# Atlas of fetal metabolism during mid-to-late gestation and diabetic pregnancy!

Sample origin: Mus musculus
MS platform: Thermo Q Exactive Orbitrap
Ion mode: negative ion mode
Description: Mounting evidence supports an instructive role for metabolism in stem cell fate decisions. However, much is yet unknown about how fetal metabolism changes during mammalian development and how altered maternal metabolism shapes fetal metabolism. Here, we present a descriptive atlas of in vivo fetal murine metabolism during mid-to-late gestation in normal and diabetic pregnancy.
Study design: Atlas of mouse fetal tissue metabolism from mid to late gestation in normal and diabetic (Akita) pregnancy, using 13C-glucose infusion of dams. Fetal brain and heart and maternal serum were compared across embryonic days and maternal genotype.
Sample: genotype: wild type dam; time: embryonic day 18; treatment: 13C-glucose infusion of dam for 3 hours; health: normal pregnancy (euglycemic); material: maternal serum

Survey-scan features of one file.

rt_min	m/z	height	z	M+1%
9.12	177.002	2.2e4	-	-
9.12	261.148	1.7e4	-	-
9.17	230.990	5.0e5	1	21
9.17	358.982	4.8e5	1	9
9.17	230.995	3.7e5	1	9
9.17	314.904	3.6e5	-	-
9.17	238.976	1.2e5	-	-
9.17	275.021	1.1e5	-	-
9.17	704.957	1.1e5	1	30
9.17	182.990	1.0e5	-	-
9.17	328.973	1.0e5	-	-
9.17	172.023	8.6e4	-	-
9.17	534.802	7.5e4	-	-
9.17	137.024	6.0e4	-	-
9.17	182.899	5.6e4	-	-
9.17	234.000	5.0e4	-	-
9.17	720.935	4.1e4	-	-
9.17	146.044	4.0e4	-	-
9.17	237.979	4.0e4	-	-
9.17	630.816	3.8e4	-	-
9.17	330.878	3.5e4	-	-
9.17	458.851	3.5e4	-	-
9.17	802.933	3.3e4	-	-
9.17	552.799	2.8e4	-	-
9.17	728.789	2.4e4	-	-
9.17	826.761	2.3e4	-	-
9.22	132.995	4.7e5	-	-
9.22	133.007	3.3e5	-	-
9.22	132.971	2.7e5	-	-
9.22	133.008	2.3e5	-	-
9.22	71.012	1.9e5	-	-
9.22	118.012	1.5e5	-	-
9.22	133.019	1.1e5	-	-
9.22	133.998	9.3e4	-	-
9.22	133.032	8.7e4	-	-
9.22	129.998	7.4e4	-	-
9.22	530.952	7.3e4	-	-
9.22	352.888	7.1e4	-	-
9.22	133.004	6.5e4	-	-
9.22	295.003	5.7e4	-	-
9.22	133.974	5.5e4	-	-
9.22	532.840	4.7e4	-	-
9.22	72.991	4.6e4	-	-
9.22	374.946	4.5e4	-	-
9.22	622.958	4.1e4	-	-
9.22	232.901	3.3e4	-	-
9.22	134.978	2.6e4	-	-
9.22	213.077	2.2e4	-	-
9.22	215.001	1.9e4	-	-
9.22	166.522	1.7e4	-	-
9.22	246.960	1.7e4	-	-
9.28	254.912	4.9e5	-	-
9.28	132.997	2.5e5	-	-
9.28	606.980	2.2e5	1	25
9.28	505.986	1.0e5	-	-
9.28	553.095	7.3e4	-	-
9.28	551.080	7.1e4	-	-
9.28	276.970	4.5e4	-	-
9.28	434.862	4.3e4	-	-
9.28	137.980	4.3e4	-	-
9.28	454.836	4.2e4	-	-
9.28	272.946	3.7e4	-	-
9.28	168.989	3.0e4	-	-
9.28	394.844	2.5e4	-	-
9.33	216.927	2.8e5	-	-
9.33	509.003	2.7e5	1	27
9.33	198.916	7.1e4	-	-
9.33	726.939	5.7e4	-	-
9.33	336.886	4.5e4	-	-
9.33	314.878	3.5e4	-	-
9.33	356.860	3.3e4	-	-
9.33	182.928	3.1e4	-	-
9.33	351.118	2.5e4	-	-
9.33	389.141	2.2e4	-	-
9.33	113.059	1.8e4	-	-
9.33	180.065	1.6e4	-	-
9.38	304.990	1.4e5	-	-
9.38	346.991	1.0e5	-	-
9.38	467.011	7.7e4	-	-
9.38	628.963	7.2e4	1	30
9.38	244.975	4.7e4	-	-
9.38	469.027	4.1e4	-	-
9.38	189.050	3.1e4	-	-
9.38	149.007	2.9e4	-	-
9.38	272.923	2.3e4	-	-
9.38	568.970	2.2e4	-	-
9.38	276.894	2.2e4	-	-
9.38	220.898	2.1e4	-	-
9.38	194.028	2.0e4	-	-
9.43	307.150	1.6e5	1	35
9.43	261.072	1.5e5	-	-
9.43	313.170	1.3e5	-	-
9.43	530.986	1.3e5	1	20
9.43	346.946	8.8e4	-	-
9.43	328.936	5.9e4	-	-
9.43	241.978	5.7e4	-	-
9.43	210.023	5.6e4	-	-
9.43	359.048	5.6e4	-	-
9.43	314.018	5.2e4	-	-
9.43	335.156	4.6e4	-	-
9.43	341.175	4.1e4	-	-
9.43	293.134	3.6e4	-	-
9.43	364.957	3.6e4	-	-
9.43	161.007	3.1e4	-	-
9.43	546.961	2.9e4	-	-
9.43	102.036	2.8e4	-	-
9.43	252.923	2.8e4	-	-
9.43	552.967	2.7e4	-	-
9.43	650.944	2.7e4	-	-
9.43	238.909	2.7e4	-	-
9.43	312.902	2.7e4	-	-
9.43	358.885	2.6e4	-	-
9.43	741.065	2.2e4	-	-
9.43	644.938	1.8e4	-	-
9.43	111.007	1.7e4	-	-
9.48	335.033	1.5e5	-	-
9.48	433.009	1.4e5	1	22
9.48	415.034	1.4e5	-	-
9.48	258.977	1.3e5	-	-
9.48	627.110	8.0e4	-	-
9.48	725.087	7.4e4	1	37
9.48	289.114	6.5e4	-	-
9.48	138.038	6.0e4	-	-
9.48	823.063	5.6e4	1	39
9.48	356.005	4.8e4	-	-
9.48	128.984	4.6e4	-	-
9.48	543.019	4.5e4	-	-
9.48	313.032	4.1e4	-	-
9.48	139.042	3.9e4	-	-
9.48	158.942	3.9e4	-	-
9.48	388.964	3.6e4	-	-
9.48	310.986	3.3e4	-	-
9.48	390.952	3.0e4	-	-
9.48	94.991	2.8e4	-	-
9.48	88.986	2.6e4	-	-
9.48	845.044	2.1e4	-	-
9.48	271.989	2.1e4	-	-
9.48	140.070	1.6e4	-	-
9.53	432.975	9.1e4	-	-
9.53	213.983	5.6e4	-	-
9.53	195.991	5.4e4	-	-
9.53	154.980	3.9e4	-	-
9.53	369.004	3.1e4	-	-
9.53	439.017	2.7e4	-	-
9.53	156.042	1.9e4	-	-
9.53	156.000	1.7e4	-	-
9.53	184.060	1.4e4	-	-
9.59	499.103	3.1e5	-	-
9.59	157.020	2.9e5	-	-
9.59	431.014	2.7e5	-	-
9.59	445.075	1.4e5	-	-
9.65	352.013	3.4e5	-	-
9.69	88.038	4.2e5	-	-
9.69	351.013	3.1e5	-	-
9.69	625.091	2.1e5	-	-
9.69	98.023	2.0e5	-	-
9.69	496.041	1.0e5	-	-
9.69	166.006	9.0e4	-	-
9.75	132.028	5.6e5	-	-
9.75	231.061	5.6e5	-	-
9.75	199.968	5.2e5	-	-
9.75	173.055	4.5e5	-	-
9.75	100.039	4.1e5	-	-
9.75	123.056	3.9e5	-	-
9.75	157.096	3.8e5	-	-
9.75	215.066	3.8e5	-	-
9.75	203.102	3.7e5	-	-
9.75	277.067	3.6e5	-	-
9.75	123.026	3.4e5	-	-
9.75	157.060	3.2e5	-	-
9.75	348.000	3.2e5	-	-
9.75	185.055	2.8e5	-	-
9.75	102.018	2.7e5	-	-
9.75	146.540	2.7e5	-	-
9.75	73.021	2.6e5	-	-
9.75	497.042	2.6e5	-	-
9.75	897.237	2.5e5	-	-
9.75	145.012	2.5e5	-	-
9.75	123.005	2.4e5	-	-
9.75	129.065	2.2e5	-	-
9.75	233.076	2.0e5	-	-
9.75	243.506	2.0e5	-	-
9.75	245.077	2.0e5	-	-
9.75	173.495	2.0e5	-	-
9.75	145.048	1.8e5	-	-
9.75	141.065	1.8e5	-	-
9.75	87.030	1.6e5	-	-
9.75	145.794	1.4e5	-	-
9.75	248.018	1.3e5	-	-
9.75	640.088	1.3e5	-	-
9.75	72.896	1.3e5	-	-
9.75	130.049	1.1e5	-	-
9.75	222.985	1.0e5	-	-
9.75	184.984	9.6e4	-	-
9.79	158.044	5.0e5	-	-
9.79	86.023	4.4e5	-	-
9.79	145.059	3.6e5	-	-
9.79	159.112	2.5e5	-	-
9.79	123.078	2.5e5	-	-
9.79	291.957	2.5e5	-	-
